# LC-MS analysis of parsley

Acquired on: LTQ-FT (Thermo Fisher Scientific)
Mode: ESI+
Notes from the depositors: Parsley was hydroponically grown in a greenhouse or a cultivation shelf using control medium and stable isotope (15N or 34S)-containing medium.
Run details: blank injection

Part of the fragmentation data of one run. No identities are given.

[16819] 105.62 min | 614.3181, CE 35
523.767,12;
539.890,11;
540.893,9;
566.554,11;
568.791,19;
569.674,25;
571.526,22;
572.925,12;
583.013,22;
584.593,13;
593.197,12;
595.676,100;
596.672,64;
598.692,99;
599.686,58;
604.598,16;
605.957,21;
607.803,20

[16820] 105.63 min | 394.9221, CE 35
283.259,6;
325.028,9;
336.992,17;
339.003,4;
349.051,4;
351.037,14;
351.884,7;
352.936,45;
353.974,17;
354.896,9;
362.910,5;
366.822,10;
376.863,100;
377.831,13;
378.953,7;
380.061,20;
381.073,4;
388.252,5

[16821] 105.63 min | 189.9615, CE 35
171.884,100

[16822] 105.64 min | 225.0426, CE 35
206.911,100;
209.044,65;
211.041,5

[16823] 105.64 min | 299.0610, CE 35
280.909,100;
281.831,9;
282.866,7;
289.698,12

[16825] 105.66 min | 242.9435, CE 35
224.963,100;
242.941,15

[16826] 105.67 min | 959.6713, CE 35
703.519,73;
788.200,22;
814.719,41;
870.045,93;
870.674,22;
887.870,32;
894.511,50;
899.962,73;
915.831,100;
917.659,13;
944.711,33;
945.536,14

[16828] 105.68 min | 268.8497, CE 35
212.035,100;
213.078,14;
236.921,8;
250.302,9;
250.915,93;
252.018,20;
253.020,18

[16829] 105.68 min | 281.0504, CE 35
249.064,7;
262.861,27;
265.083,100

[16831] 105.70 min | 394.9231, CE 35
187.121,5;
336.989,31;
351.014,8;
351.934,15;
352.914,37;
353.954,7;
355.009,17;
366.953,14;
367.869,5;
376.823,100;
377.805,13;
379.233,9;
380.249,23;
381.077,5;
385.257,5;
386.105,5;
387.420,12

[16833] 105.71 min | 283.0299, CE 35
264.951,100;
266.000,15;
267.020,42

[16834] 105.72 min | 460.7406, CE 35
193.113,59;
374.902,18;
386.942,22;
398.821,18;
400.457,27;
416.933,27;
420.086,56;
424.391,30;
431.904,18;
442.064,37;
442.875,100;
443.909,37;
444.748,30;
445.920,50;
446.826,36;
451.489,51;
452.271,42;
455.412,25

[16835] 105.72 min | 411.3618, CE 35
163.202,8;
175.052,13;
320.917,14;
349.841,8;
366.079,13;
367.003,12;
368.864,11;
370.023,13;
381.183,7;
383.004,10;
384.252,8;
392.880,100;
393.893,61;
395.183,49;
395.912,33;
396.771,12;
401.910,24;
402.688,11

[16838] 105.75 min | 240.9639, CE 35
222.924,100

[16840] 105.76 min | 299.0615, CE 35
254.150,4;
270.955,5;
280.909,100;
283.029,12;
289.839,10

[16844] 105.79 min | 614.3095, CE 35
325.236,10;
481.083,8;
514.376,6;
523.707,17;
526.895,11;
555.583,12;
562.909,9;
567.839,21;
570.797,7;
572.975,11;
585.009,19;
589.189,8;
595.716,100;
596.708,40;
598.936,53;
599.662,58;
600.442,11;
606.372,13

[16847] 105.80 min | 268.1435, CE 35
212.063,100;
249.922,54;
250.941,4;
252.028,21;
252.974,5

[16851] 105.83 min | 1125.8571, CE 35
997.850,47;
1095.520,9;
1110.861,100

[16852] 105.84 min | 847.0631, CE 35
714.932,51;
772.993,56;
781.894,100;
800.763,35;
821.489,43;
824.752,92;
832.058,50

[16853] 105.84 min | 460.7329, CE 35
207.003,13;
209.036,25;
398.693,15;
404.249,18;
414.984,16;
417.137,47;
417.748,19;
419.681,25;
427.168,35;
429.953,21;
441.927,19;
442.830,100;
443.668,55;
444.949,56;
445.934,44;
446.747,19;
451.054,94;
451.667,68

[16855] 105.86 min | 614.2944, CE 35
307.328,12;
461.875,14;
482.205,12;
514.058,11;
541.769,12;
558.296,33;
567.789,16;
569.968,11;
571.073,10;
572.689,8;
583.903,10;
584.811,13;
595.076,35;
596.006,35;
596.836,100;
599.112,64;
606.172,19;
607.127,27

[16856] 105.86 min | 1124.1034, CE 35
433.190,63;
879.091,47;
891.256,100;
972.160,50;
976.452,27

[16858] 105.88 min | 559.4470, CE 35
451.543,8;
478.887,10;
500.484,12;
513.777,8;
515.161,21;
516.241,8;
523.829,11;
526.035,8;
532.965,12;
540.847,100;
541.725,45;
542.791,11;
543.759,23;
544.820,36;
546.977,8;
550.207,28;
552.739,9;
553.453,10

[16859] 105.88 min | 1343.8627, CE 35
1271.322,100

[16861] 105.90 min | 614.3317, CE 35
433.259,17;
435.242,13;
517.233,13;
523.682,12;
528.245,12;
528.875,13;
540.765,13;
544.856,13;
554.060,12;
585.845,16;
592.874,17;
595.759,100;
596.781,34;
598.408,27;
599.214,91;
600.215,26;
603.567,25;
606.649,14

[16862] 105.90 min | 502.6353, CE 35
281.176,80;
341.100,37;
415.058,27;
456.027,26;
457.089,23;
458.022,45;
458.674,26;
459.912,30;
460.994,35;
483.747,88;
484.784,93;
485.925,34;
487.139,70;
488.878,68;
490.808,14;
493.323,56;
495.132,60;
496.288,100

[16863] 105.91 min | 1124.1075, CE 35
455.171,22;
668.237,43;
679.888,50;
792.821,52;
990.455,100;
1109.765,24

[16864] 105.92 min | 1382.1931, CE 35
1308.063,100

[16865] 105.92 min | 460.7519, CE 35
192.992,32;
206.953,31;
362.898,14;
386.445,71;
387.185,18;
397.837,14;
400.296,14;
416.939,100;
417.846,36;
418.861,28;
419.868,21;
436.945,21;
438.891,24;
442.285,75;
443.065,100;
443.796,26;
446.904,51;
451.712,30

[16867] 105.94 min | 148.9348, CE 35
130.856,100;
132.849,100

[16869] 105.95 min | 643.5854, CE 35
335.685,8;
551.580,5;
552.676,6;
573.404,5;
582.958,13;
588.394,5;
598.687,11;
599.743,11;
600.721,8;
612.551,10;
613.697,23;
616.509,30;
620.081,9;
625.379,100;
626.086,29;
627.851,63;
629.052,46;
630.034,15

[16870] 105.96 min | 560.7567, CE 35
414.312,13;
444.361,27;
515.341,37;
516.521,20;
517.267,17;
517.998,18;
519.077,17;
524.443,14;
525.369,14;
527.858,13;
535.782,20;
538.020,48;
542.708,86;
543.522,20;
545.200,30;
546.068,100;
546.756,21;
551.380,65

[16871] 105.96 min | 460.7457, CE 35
206.968,8;
373.892,7;
389.061,10;
398.366,7;
414.933,15;
416.812,12;
427.980,7;
429.145,10;
430.048,11;
430.906,19;
431.889,9;
433.033,10;
437.750,20;
441.904,41;
442.952,100;
445.193,22;
445.997,12;
451.327,28

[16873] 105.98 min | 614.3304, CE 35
508.192,24;
523.792,47;
527.840,29;
539.221,22;
565.793,29;
567.894,35;
569.048,29;
569.992,65;
570.803,45;
571.878,36;
572.634,19;
577.457,24;
595.704,57;
596.665,86;
599.856,100;
603.556,67;
605.013,20;
606.474,31

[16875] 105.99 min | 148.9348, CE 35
130.860,100

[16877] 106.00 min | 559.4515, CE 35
459.496,14;
469.960,19;
486.811,15;
499.968,16;
513.727,12;
516.154,12;
518.698,37;
523.087,14;
527.630,20;
535.909,19;
540.688,100;
541.764,75;
542.640,17;
543.788,92;
544.880,19;
547.450,37;
548.811,18;
550.242,28

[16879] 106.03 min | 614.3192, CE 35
303.877,10;
524.807,17;
543.273,12;
554.655,9;
556.470,11;
558.834,10;
562.192,26;
565.015,31;
572.720,9;
580.836,14;
592.277,27;
595.366,14;
595.980,42;
596.690,26;
598.769,18;
600.082,100;
607.102,20;
609.256,39

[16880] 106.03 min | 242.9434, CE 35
198.931,5;
214.995,4;
224.898,100;
233.221,9

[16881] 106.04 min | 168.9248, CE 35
150.920,100;
152.804,5

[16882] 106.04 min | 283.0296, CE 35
264.911,100;
266.058,18;
267.023,60

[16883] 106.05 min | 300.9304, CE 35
147.104,5;
205.246,5;
245.126,5;
259.114,19;
269.036,5;
272.186,6;
272.999,10;
282.977,100;
292.091,8;
294.008,16;
295.913,5

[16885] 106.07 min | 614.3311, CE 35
507.535,27;
518.333,27;
554.001,32;
569.983,35;
573.913,21;
578.755,20;
584.369,30;
588.705,25;
592.690,25;
594.399,62;
595.905,86;
596.584,100;
598.621,87;
599.569,45;
604.024,65;
605.045,23;
606.494,31;
612.440,44

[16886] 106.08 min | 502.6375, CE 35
197.235,17;
365.978,13;
397.929,17;
403.914,13;
419.733,11;
446.189,12;
459.823,19;
460.816,13;
472.105,17;
474.816,27;
480.401,17;
481.740,26;
482.389,12;
484.712,100;
485.946,14;
487.107,91;
487.884,15;
493.375,17

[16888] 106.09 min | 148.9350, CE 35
130.924,100

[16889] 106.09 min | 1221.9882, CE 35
646.484,4;
665.954,6;
746.540,9;
754.997,5;
759.272,9;
767.094,6;
878.089,7;
890.080,22;
970.528,5;
978.044,17;
979.089,20;
990.292,38;
1050.565,4;
1070.196,10;
1090.078,100;
1107.958,5;
1108.735,10;
1184.256,11

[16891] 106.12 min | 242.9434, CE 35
215.109,5;
224.966,100;
233.891,6

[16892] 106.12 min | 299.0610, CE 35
270.083,10;
281.048,100;
282.042,9

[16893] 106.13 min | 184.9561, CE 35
82.111,5;
129.000,18;
137.123,7;
140.927,15;
142.008,5;
143.113,21;
156.995,24;
166.853,100;
184.957,21

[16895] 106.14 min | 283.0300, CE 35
249.939,4;
264.942,100;
266.028,19;
267.105,41;
273.813,7

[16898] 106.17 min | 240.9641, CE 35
222.878,100

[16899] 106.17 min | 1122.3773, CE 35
384.139,10;
450.986,16;
657.753,21;
758.180,11;
778.115,7;
790.179,17;
878.066,61;
879.180,12;
889.920,5;
891.246,11;
899.346,9;
990.194,100;
991.349,32;
1008.098,5

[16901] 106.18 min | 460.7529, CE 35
302.278,18;
336.924,19;
353.681,18;
390.157,20;
415.269,19;
415.901,20;
417.897,20;
418.945,25;
424.515,35;
425.180,26;
434.452,40;
442.071,54;
442.922,65;
445.168,37;
446.132,49;
447.405,47;
448.442,38;
451.478,100

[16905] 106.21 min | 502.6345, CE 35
221.155,15;
280.941,86;
326.237,11;
359.006,37;
390.405,18;
400.123,9;
403.296,16;
416.750,17;
440.836,12;
442.440,33;
452.363,18;
460.771,36;
473.840,54;
484.027,100;
484.842,35;
487.080,51;
488.457,49;
494.250,47

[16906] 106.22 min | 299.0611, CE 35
268.730,13;
280.883,100;
282.142,5;
283.036,14;
284.262,6;
290.016,7

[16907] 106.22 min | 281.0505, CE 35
262.793,15;
265.038,100

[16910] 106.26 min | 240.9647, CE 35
222.879,100

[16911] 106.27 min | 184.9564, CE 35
57.891,4;
128.978,8;
143.088,25;
157.135,8;
166.945,100;
170.122,7

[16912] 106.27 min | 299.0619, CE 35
210.953,6;
257.208,12;
271.058,8;
271.767,4;
280.311,9;
280.942,100;
281.887,4;
283.051,5;
284.005,8

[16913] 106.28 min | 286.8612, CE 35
106.989,10;
158.870,5;
212.820,13;
229.083,20;
229.812,9;
231.280,7;
232.135,8;
242.896,22;
243.724,6;
244.757,6;
246.057,22;
256.169,24;
259.117,13;
267.041,6;
268.323,24;
269.015,100;
270.106,10;
277.329,38

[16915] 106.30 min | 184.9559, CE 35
129.073,18;
140.856,11;
142.928,15;
157.063,27;
166.950,100;
170.079,6

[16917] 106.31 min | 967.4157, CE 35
887.771,12;
905.296,59;
915.191,8;
924.749,12;
944.598,100

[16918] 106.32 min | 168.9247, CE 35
150.944,100;
152.982,4

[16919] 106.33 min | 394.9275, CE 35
199.144,8;
215.008,8;
320.991,15;
325.022,10;
336.963,20;
349.720,13;
350.804,23;
352.943,45;
354.068,13;
354.990,14;
364.957,7;
367.242,7;
376.849,100;
377.890,15;
378.669,9;
379.891,11;
380.816,13;
389.966,8

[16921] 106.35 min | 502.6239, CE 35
281.053,69;
287.802,15;
386.305,20;
439.771,31;
456.754,15;
457.843,29;
458.906,23;
459.894,33;
460.871,20;
471.534,17;
473.671,17;
484.190,44;
485.013,56;
485.906,18;
487.092,100;
487.842,23;
494.118,66;
494.887,23

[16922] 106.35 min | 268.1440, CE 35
212.099,100;
249.902,37;
250.840,4;
252.078,34;
253.049,10

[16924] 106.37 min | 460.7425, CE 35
218.190,29;
224.851,19;
293.992,24;
329.852,34;
355.068,23;
387.135,22;
395.883,19;
414.959,27;
416.145,30;
417.818,28;
419.993,95;
424.950,27;
430.778,29;
442.278,97;
443.179,100;
445.793,46;
446.888,30;
455.991,69

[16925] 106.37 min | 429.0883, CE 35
341.040,100;
358.807,12;
411.708,4

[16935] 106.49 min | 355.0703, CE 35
267.096,100;
284.971,18;
336.875,6;
339.019,5

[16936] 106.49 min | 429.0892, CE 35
341.131,100;
358.416,7

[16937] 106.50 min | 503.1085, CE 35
221.186,6;
281.142,100;
298.035,7;
341.153,15;
415.189,26;
471.116,4;
484.749,13;
488.346,8;
490.993,6;
494.786,5

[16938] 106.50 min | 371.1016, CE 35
282.287,5;
355.174,100

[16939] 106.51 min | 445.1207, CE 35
341.069,17;
429.056,100

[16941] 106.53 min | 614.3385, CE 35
514.861,8;
524.223,31;
540.823,5;
557.958,13;
570.062,35;
571.584,11;
572.730,17;
577.619,7;
595.571,100;
596.866,5;
600.017,12;
605.996,14;
607.423,24

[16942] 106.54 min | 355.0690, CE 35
266.990,100;
284.840,16;
336.807,6;
337.809,6;
339.226,4
